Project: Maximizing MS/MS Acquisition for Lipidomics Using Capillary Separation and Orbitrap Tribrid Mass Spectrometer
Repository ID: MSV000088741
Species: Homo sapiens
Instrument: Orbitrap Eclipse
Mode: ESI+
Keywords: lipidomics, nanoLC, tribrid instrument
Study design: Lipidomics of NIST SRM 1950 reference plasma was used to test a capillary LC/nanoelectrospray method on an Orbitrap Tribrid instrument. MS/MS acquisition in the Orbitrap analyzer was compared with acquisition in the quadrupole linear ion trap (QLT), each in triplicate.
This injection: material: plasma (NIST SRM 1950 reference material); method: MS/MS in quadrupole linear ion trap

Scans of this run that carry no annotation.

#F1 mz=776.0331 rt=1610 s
86.026 11
105.126 9
184.044 100
185.020 23
186.111 8
299.739 7
314.371 28
355.873 6
356.409 5
357.326 13
384.721 17
397.663 5
427.801 16
441.880 7
468.932 11
469.758 10
470.159 5
480.753 5
484.760 7
496.885 9
511.177 7
511.865 24
514.206 6
515.143 5
515.786 17
516.750 7
527.742 5
528.101 7
543.881 15
553.992 5
564.737 5
580.057 20
593.489 5
607.136 15
716.869 11
760.437 48

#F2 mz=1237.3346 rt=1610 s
86.055 39
146.990 100
263.272 20
296.768 16
306.928 15
323.076 17
400.879 27
418.399 25
426.779 20
492.682 15
502.431 75
503.373 89
504.396 29
506.311 78
512.860 21
535.605 16
548.821 52
549.967 21
570.673 14
576.826 20
577.130 16
603.319 25
607.897 15
608.618 35
625.553 41
626.428 20
716.881 14
749.632 54
771.001 25
795.568 16
802.665 18
812.145 15
867.110 20
899.093 25
926.885 25
1004.107 20

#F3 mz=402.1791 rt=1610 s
72.992 8
74.068 4
90.988 6
99.107 100
100.097 41
129.125 10
138.930 5
149.047 13
149.898 5
156.889 6
167.102 6
171.133 27
185.113 14
221.061 20
222.065 19
225.000 32
226.022 35
228.001 7
239.083 14
239.863 10
240.195 10
270.318 3
291.081 6
294.934 7
295.312 3
296.060 26
299.100 6
299.827 5
300.189 3
313.042 5
314.150 7

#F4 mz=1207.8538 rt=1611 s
86.103 52
95.116 3
98.905 5
104.116 16
109.132 4
124.940 9
162.935 7
184.094 81
198.214 11
267.256 3
364.011 13
364.753 6
443.300 15
447.142 7
502.372 100
502.880 9
503.388 11
504.290 3
506.455 58
507.433 7
520.339 4
521.382 4
524.331 9
525.097 6
525.440 15
603.570 32
604.762 5
624.295 4
682.237 4
683.270 17
843.454 11
843.871 8
967.492 6
1127.822 7

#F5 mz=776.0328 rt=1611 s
86.121 6
184.029 100
185.017 15
225.081 3
387.401 4
426.908 10
441.982 7
468.838 11
483.967 7
510.858 11
514.132 4
514.695 8
515.049 6
563.886 5
578.929 16
592.085 5
592.609 4
605.993 9
716.052 14

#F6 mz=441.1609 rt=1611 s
57.038 8
99.061 52
159.054 6
181.124 7
265.268 3
327.039 8
328.062 47
329.061 71
351.995 11
352.429 8
381.348 7
384.140 24
384.751 4
385.170 100

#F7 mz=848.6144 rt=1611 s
86.064 10
184.113 100
185.057 11
185.990 4
667.532 17
791.501 4

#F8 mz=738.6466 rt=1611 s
74.035 40
75.021 4
183.985 100
185.029 12
186.080 15
187.096 4
440.282 3
495.349 14
496.323 33
551.294 18
552.365 31
607.422 10
608.471 32
664.538 20

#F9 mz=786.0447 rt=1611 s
184.134 100
184.916 14

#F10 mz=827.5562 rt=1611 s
125.030 4
183.993 100
184.984 17
186.031 12

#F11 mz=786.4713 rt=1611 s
87.948 24
88.947 4
104.882 5
183.874 100
185.877 88
525.438 3
526.444 3

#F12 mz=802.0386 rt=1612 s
71.039 6
79.078 4
86.109 37
96.927 8
103.970 7
124.987 9
183.938 100
185.103 14
198.090 19
198.790 5
199.250 9
401.054 5
419.288 7
438.071 6
444.232 7
445.231 5
478.268 14
479.368 8
491.737 4
496.251 4
497.174 8
502.511 29
503.746 6
504.443 12
505.428 7
506.413 28
521.329 10
524.233 8
525.319 6
539.128 4
577.629 8
591.825 6
592.196 4
603.224 4
606.208 7
618.819 6

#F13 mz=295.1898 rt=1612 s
57.063 12
73.029 19
91.072 26
225.020 100
226.974 14

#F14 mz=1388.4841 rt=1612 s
464.715 32
492.247 50
502.279 35
507.144 27
524.025 27
534.446 34
534.803 38
575.819 45
576.404 44
576.932 76
590.882 67
591.712 36
592.076 27
592.740 34
593.707 56
603.640 100
604.614 100
617.954 28
618.961 83
624.068 31
648.985 61
649.887 33
650.948 25
666.099 44
667.194 39
677.133 39
677.881 30
694.070 34
695.840 30
698.656 47
700.712 82
701.167 26
729.006 46
780.251 26
787.805 35
1220.424 43

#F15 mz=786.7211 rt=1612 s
87.088 84
87.904 64
88.862 100
89.874 3
92.016 3
101.888 4
105.120 19
106.127 7
107.037 16
120.109 4
126.061 47
127.007 17
128.009 22
182.988 51
185.858 9
341.351 4
502.409 26
506.431 26
520.408 6
524.465 55
603.595 26

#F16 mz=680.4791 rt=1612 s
440.117 3
441.192 3
495.285 8
496.363 30
497.388 47
551.397 4
552.379 41
553.439 89
608.422 19
609.443 100
646.572 4
664.624 16
665.531 54

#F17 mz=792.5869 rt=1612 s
183.993 100
185.005 14
652.618 12

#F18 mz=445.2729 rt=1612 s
56.952 55
71.062 15
72.990 22
81.050 3
91.074 24
121.039 11
135.087 5
139.056 19
140.103 9
149.052 75
167.052 15
183.068 11
184.011 4
185.133 26
186.052 19
202.052 4
203.056 100
204.045 64
205.071 6
211.020 3
223.063 8
225.044 14
239.109 84
240.026 28
241.003 4
276.990 29
295.171 5
324.894 7
325.303 3
333.183 46
341.013 17
342.912 5
358.969 82
389.191 22

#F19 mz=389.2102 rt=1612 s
57.018 100
102.116 3
121.099 9
123.132 4
129.071 5
135.074 8
147.043 8
149.059 67
182.957 71
184.011 29
191.197 3
223.025 5
224.098 4
225.076 29
239.087 82
239.993 37
277.072 73
318.036 3
333.067 47

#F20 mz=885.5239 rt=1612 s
86.080 34
87.112 20
104.136 22
119.118 11
125.053 12
184.081 31
265.972 30
278.989 12
281.966 20
282.889 38
283.825 40
284.214 17
307.732 26
308.144 24
309.212 21
322.086 21
323.268 20
366.014 15
393.393 12
423.265 12
431.925 11
502.259 43
502.560 28
503.431 27
504.281 21
506.370 67
507.339 100
544.710 16
554.795 19
570.392 13
575.405 12
603.428 11
604.899 13
625.541 11
652.142 12
871.368 13

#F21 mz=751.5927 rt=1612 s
66.992 7
69.007 5
79.091 8
81.073 12
83.104 4
88.094 21
91.017 9
95.095 13
97.047 6
105.003 6
107.084 7
109.140 5
121.107 8
123.120 3
131.123 5
133.121 5
135.097 5
145.088 3
147.001 13
149.120 3
184.058 61
185.025 14
186.044 12
203.209 3
266.277 11
279.135 4
280.269 5
361.223 6
362.247 7
364.270 31
365.304 22
387.340 76
388.336 100
390.268 4
605.638 5
627.547 13

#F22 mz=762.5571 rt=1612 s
184.100 100
184.998 30
185.998 12

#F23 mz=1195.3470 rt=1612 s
86.081 100
95.087 10
104.008 21
106.973 9
125.015 28
135.021 13
184.051 86
277.070 9
337.975 9
340.226 19
352.063 9
363.848 14
443.124 10
445.261 11
478.407 21
502.367 68
503.333 22
504.223 27
506.352 72
506.982 11
507.287 28
523.072 16
525.215 10
603.613 34
685.008 13
687.228 10
704.868 10
727.049 9
749.455 9
761.415 15
808.729 23
820.302 9
846.742 15
931.938 10
1046.309 13
1075.916 13

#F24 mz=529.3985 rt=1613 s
59.963 3
86.100 11
102.135 4
103.104 4
104.029 77
105.066 19
184.110 100
185.100 30
236.201 4
264.272 16
285.165 5
308.315 6
346.328 3
347.249 4
369.254 11
453.325 3
474.378 6
512.385 27

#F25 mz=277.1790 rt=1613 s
56.982 62
57.985 11
60.015 24
78.976 7
82.011 10
95.961 11
106.893 8
109.050 8
130.949 9
133.117 12
136.977 10
137.961 9
145.157 8
156.881 10
160.052 18
161.137 9
163.118 14
164.150 12
177.079 11
179.072 22
182.899 35
184.025 100
184.825 9
185.206 31
202.062 7
204.033 37
205.156 9
216.174 9
221.138 9
222.095 27
232.060 23
235.174 8
236.059 69
243.035 12
260.156 31
261.163 10

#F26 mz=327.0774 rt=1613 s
57.024 11
66.925 5
68.995 5
73.087 11
81.060 5
83.005 5
90.935 8
95.074 15
95.963 5
97.056 7
98.994 37
109.150 4
114.120 4
139.082 4
151.981 9
152.976 27
154.023 37
171.801 4
172.136 7
175.128 7
176.080 5
215.882 6
221.088 81
225.011 41
226.936 4
229.254 5
230.052 21
233.041 24
234.039 47
237.055 4
239.081 100
246.956 3
251.054 10
252.012 25
252.815 3
310.028 6

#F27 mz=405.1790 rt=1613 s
56.974 59
81.099 53
102.049 34
108.998 14
123.159 59
142.913 43
148.991 100
150.913 24
168.993 22
170.037 29
175.201 16
184.146 54
193.245 33
201.968 67
218.769 20
222.133 21
224.010 16
225.187 42
226.202 30
226.818 29
227.140 44
228.084 35
234.124 20
239.971 52
245.066 18
285.162 21
292.900 21
296.037 31
298.244 56
298.927 16
301.011 18
302.032 15
311.747 15
315.098 15
334.745 19
387.238 33

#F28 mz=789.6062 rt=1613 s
183.820 5
184.238 100
185.022 45
185.972 32
187.045 4

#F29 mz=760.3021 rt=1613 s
185.943 11
314.356 100
478.436 6
496.435 13
504.388 6
577.573 7

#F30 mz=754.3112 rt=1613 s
184.085 100
184.999 17
314.335 27
394.990 6

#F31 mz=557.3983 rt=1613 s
149.059 17
239.074 17
277.105 17
295.200 25
296.085 5
333.156 73
389.269 100
445.278 61
501.329 10

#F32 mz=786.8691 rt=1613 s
85.929 5
86.911 53
87.896 60
94.064 16
95.964 16
98.043 17
99.136 26
101.937 3
104.869 18
106.945 18
127.992 18
183.059 100
185.969 9
341.308 4
502.393 26
506.444 26
520.385 6
522.431 4
524.390 60
603.597 26

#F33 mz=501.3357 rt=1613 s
56.954 33
74.052 9
135.136 8
149.055 51
159.001 5
183.015 10
205.117 3
239.120 48
240.100 11
277.059 38
281.059 7
295.212 74
296.136 26
333.147 88
389.277 100
445.338 41

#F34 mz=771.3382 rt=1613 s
86.108 4
184.055 100
185.053 17
314.297 42
394.982 8
754.341 14

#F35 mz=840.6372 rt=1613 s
86.117 7
184.105 100
185.072 21
186.016 12
657.646 4
781.500 4

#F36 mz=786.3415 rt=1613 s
98.014 11
125.866 7
183.174 100
185.800 5
502.384 20
506.446 19
520.430 5
522.398 3
524.428 43
603.628 18

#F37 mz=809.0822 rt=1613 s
86.056 13
147.005 24
183.984 100
185.027 7
603.575 4
604.605 15
625.604 9
626.567 51
749.563 4
750.579 22

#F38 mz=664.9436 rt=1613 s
252.194 5
282.212 14
300.177 7
358.848 6
401.862 7
413.942 9
414.700 26
427.779 5
429.931 13
430.493 8
440.145 22
441.171 18
443.773 5
456.781 31
470.832 13
471.348 5
471.827 19
495.283 22
496.349 88
497.256 100
498.932 38
513.013 5
513.796 43
527.930 9
540.870 55
551.368 6
552.338 49
553.342 70
580.782 8
593.683 5
608.409 17
609.398 36
609.946 6
622.819 28
623.382 10
646.650 9

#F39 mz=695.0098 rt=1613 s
371.665 4
372.686 5
383.853 10
384.876 19
399.750 16
400.079 5
400.934 8
426.512 5
426.871 16
427.242 7
441.031 5
441.894 26
468.711 28
469.155 7
469.712 5
470.130 5
483.585 8
483.952 15
510.797 36
511.119 29
511.487 6
512.054 4
514.653 6
524.707 5
525.178 9
525.886 29
526.604 5
552.314 8
552.993 100
585.034 30
585.430 5
589.049 4
608.469 10
622.034 5
634.924 19
652.532 5

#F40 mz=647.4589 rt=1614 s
184.075 5
385.131 6
441.356 28
479.322 3
535.375 39
591.430 100
